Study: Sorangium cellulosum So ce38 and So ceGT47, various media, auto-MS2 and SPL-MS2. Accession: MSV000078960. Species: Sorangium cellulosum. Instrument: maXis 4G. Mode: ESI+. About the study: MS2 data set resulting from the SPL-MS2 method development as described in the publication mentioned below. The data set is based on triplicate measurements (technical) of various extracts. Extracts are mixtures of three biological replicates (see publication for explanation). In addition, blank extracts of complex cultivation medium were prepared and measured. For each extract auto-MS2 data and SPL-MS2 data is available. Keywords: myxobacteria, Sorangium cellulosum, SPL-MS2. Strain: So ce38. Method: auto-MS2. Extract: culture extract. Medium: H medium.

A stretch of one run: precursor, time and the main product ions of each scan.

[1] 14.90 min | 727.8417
MZ: 586.5178,568.5064,587.5213,550.4946,285.2568,569.5091,362.3042,588.5244,709.5276,266.2487,302.2859,286.2605,541.4507,551.4964
height: 1000,522,448,223,192,191,170,153,109,92,85,77,65,60

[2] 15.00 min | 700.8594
MZ: 559.5076,560.5107,306.2773,561.5132,279.2682,572.5004,573.5072,555.4921,307.2827,568.3546,263.2380,322.2835,554.4829,438.2918
height: 1000,490,119,93,68,60,58,47,36,35,32,32,32,30

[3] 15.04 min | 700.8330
MZ: 559.5067,560.5109,306.2787,561.5162,279.2679,572.5039,395.2556,495.3236,555.4945,307.2800,396.2612,674.5086,573.5074,636.5357
height: 1000,335,120,103,78,54,48,46,44,39,37,36,34,32

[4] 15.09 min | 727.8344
MZ: 586.5178,568.5083,587.5202,550.4973,569.5103,285.2580,362.3052,588.5258,302.2836,266.2467,709.5252,648.4749,292.2626,363.3064
height: 1000,427,391,249,220,172,146,136,127,107,66,61,57,57

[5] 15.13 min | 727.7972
MZ: 586.5181,568.5071,587.5220,569.5111,362.3045,550.4987,588.5267,302.2833,551.4962,285.2580,570.5154,292.2644,363.3079,709.5275
height: 1000,432,379,235,184,141,126,125,109,104,68,66,62,55

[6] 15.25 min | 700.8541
MZ: 559.5078,560.5095,561.5108,306.2789,572.5020,395.2523,573.5046,261.2591,562.5146,263.2364,555.4924,285.2574,554.4890,348.2865
height: 1000,478,130,91,57,56,50,45,45,43,42,40,39,37

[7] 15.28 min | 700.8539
MZ: 559.5068,560.5098,572.5002,561.5129,306.2800,261.2563,554.4920,279.2682,307.2827,256.2572,401.2247,300.3484,315.2931,438.3026
height: 1000,473,115,104,75,61,48,45,39,37,36,36,36,34

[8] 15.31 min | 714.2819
MZ: 572.5027,574.5173,554.4897,573.5060,348.2891,556.5037,285.2567,575.5206,555.4955,302.2822,536.4833,252.2332,278.2495,304.2982
height: 1000,648,380,376,294,242,225,180,157,144,131,116,106,101

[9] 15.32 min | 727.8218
MZ: 586.5178,568.5073,587.5212,285.2574,550.4956,362.3050,302.2841,569.5109,588.5266,286.2583,551.4999,648.4720,292.2609,363.3081
height: 1000,372,348,184,171,159,154,150,120,62,60,56,50,50

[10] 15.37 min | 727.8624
MZ: 586.5185,587.5215,568.5074,362.3044,569.5109,285.2580,550.4976,588.5273,292.2614,302.2836,551.4994,570.5164,286.2610,266.2488
height: 1000,381,372,232,229,192,181,92,88,84,83,63,61,60

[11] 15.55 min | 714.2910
MZ: 572.5015,574.5177,573.5049,554.4927,556.5070,555.4935,575.5217,538.4943,348.2891,536.4836,285.2554,586.5182,302.2842,252.2325
height: 1000,792,408,382,261,231,220,212,193,186,161,152,143,134

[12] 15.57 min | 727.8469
MZ: 586.5184,568.5080,587.5213,362.3048,569.5114,550.4976,285.2576,588.5269,551.5016,302.2836,266.2484,700.5266,648.4706,555.4648
height: 1000,384,303,179,171,160,157,112,88,77,71,62,50,48

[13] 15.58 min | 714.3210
MZ: 572.5035,574.5168,573.5047,554.4904,575.5224,556.5087,555.4952,285.2572,348.2886,586.5191,304.3000,538.4971,537.4880,302.2830
height: 1000,614,530,458,314,300,264,261,258,225,196,146,140,139

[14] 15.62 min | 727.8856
MZ: 586.5178,568.5067,587.5222,362.3047,285.2583,550.4973,569.5090,588.5239,266.2481,302.2827,551.4987,207.2098,286.2612,292.2648
height: 1000,368,297,172,168,135,112,107,103,100,68,59,58,54

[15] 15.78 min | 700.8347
MZ: 559.5079,560.5112,541.4515,542.4545,561.5137,306.2782,279.2685,572.5049,261.2575,395.2583,554.4928,543.4598,562.5155,302.2803
height: 1000,435,357,174,138,109,97,69,65,39,37,34,34,34

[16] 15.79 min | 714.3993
MZ: 572.5018,574.5174,554.4918,573.5046,556.5085,575.5208,348.2897,586.5160,285.2566,555.4951,587.5191,302.2855,304.3000,536.4804
height: 1000,511,370,340,314,301,293,262,239,203,175,154,154,146

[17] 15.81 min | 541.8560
MZ: 337.2633,338.2666,200.1318,205.1954
height: 1000,312,65,34

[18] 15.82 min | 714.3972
MZ: 572.5023,574.5169,573.5056,554.4912,348.2898,541.4497,586.5176,542.4542,556.5060,302.2839,555.4950,285.2585,575.5204,568.5054
height: 1000,789,443,376,349,348,311,274,271,225,216,198,198,188

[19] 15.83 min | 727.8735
MZ: 586.5187,568.5076,587.5217,569.5094,285.2575,588.5251,550.4961,362.3052,551.5021,302.2842,709.5280,700.5270,286.2617,363.3089
height: 1000,443,367,189,160,159,157,149,102,89,84,67,61,58

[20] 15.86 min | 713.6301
MZ: 572.5033,586.5186,574.5180,554.4925,573.5031,285.2575,575.5236,536.4790,348.2899,556.5061,568.5089,587.5184,302.2851,304.2990
height: 1000,688,552,457,431,301,253,228,220,203,203,188,148,121

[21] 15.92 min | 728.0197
MZ: 586.5190,568.5078,587.5208,550.4970,285.2583,569.5101,588.5259,362.3051,302.2834,570.5153,292.2643,551.4987,363.3078,249.2218
height: 1000,507,430,195,188,182,182,178,109,98,88,75,54,47

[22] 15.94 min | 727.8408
MZ: 586.5186,568.5069,587.5225,569.5106,285.2578,362.3058,550.4968,302.2828,588.5276,207.2113,551.5009,266.2461,570.5150,286.2594
height: 1000,407,328,188,161,156,151,136,110,86,77,63,58,57

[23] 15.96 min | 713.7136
MZ: 572.5022,586.5182,587.5228,574.5186,573.5056,554.4926,348.2891,568.5059,285.2578,556.5052,536.4789,302.2851,575.5219,555.4952
height: 1000,691,469,462,449,408,299,296,277,237,218,205,178,170

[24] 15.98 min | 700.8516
MZ: 559.5073,560.5115,561.5156,306.2808,573.5097,572.5026,313.2712,263.2366,555.4919,562.5238,307.2796
height: 1000,407,162,80,46,42,37,36,34,34,30

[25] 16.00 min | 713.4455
MZ: 586.5182,572.5020,574.5175,554.4921,587.5211,573.5067,285.2580,568.5074,555.4963,348.2895,302.2825,556.5063,536.4816,304.3007
height: 1000,952,615,435,412,394,337,310,302,283,278,274,225,223

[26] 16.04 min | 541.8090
MZ: 337.2635,205.1924
height: 1000,277

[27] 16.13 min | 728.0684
MZ: 586.5170,568.5061,587.5220,285.2579,588.5281,569.5096,362.3050,302.2820,550.4965,570.5202,700.5333,551.4982,589.5358,552.5044
height: 1000,467,446,234,207,197,193,175,111,103,75,68,64,61

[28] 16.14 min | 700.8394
MZ: 559.5078,560.5110,561.5135,586.5140,572.5010,279.2675,306.2787,555.4957
height: 1000,412,103,75,60,56,54,33

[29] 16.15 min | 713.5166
MZ: 572.5019,586.5169,574.5175,573.5043,554.4915,587.5217,568.5053,302.2837,285.2574,555.4957,556.5070,575.5212,536.4816,286.2610
height: 1000,924,451,405,389,353,335,258,225,211,208,199,181,171

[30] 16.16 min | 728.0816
MZ: 586.5175,587.5211,568.5073,285.2578,362.3045,588.5302,569.5114,302.2837,550.4965,570.5191,266.2475,551.4999,589.5377,286.2603
height: 1000,437,433,258,230,161,146,123,117,101,90,79,79,76
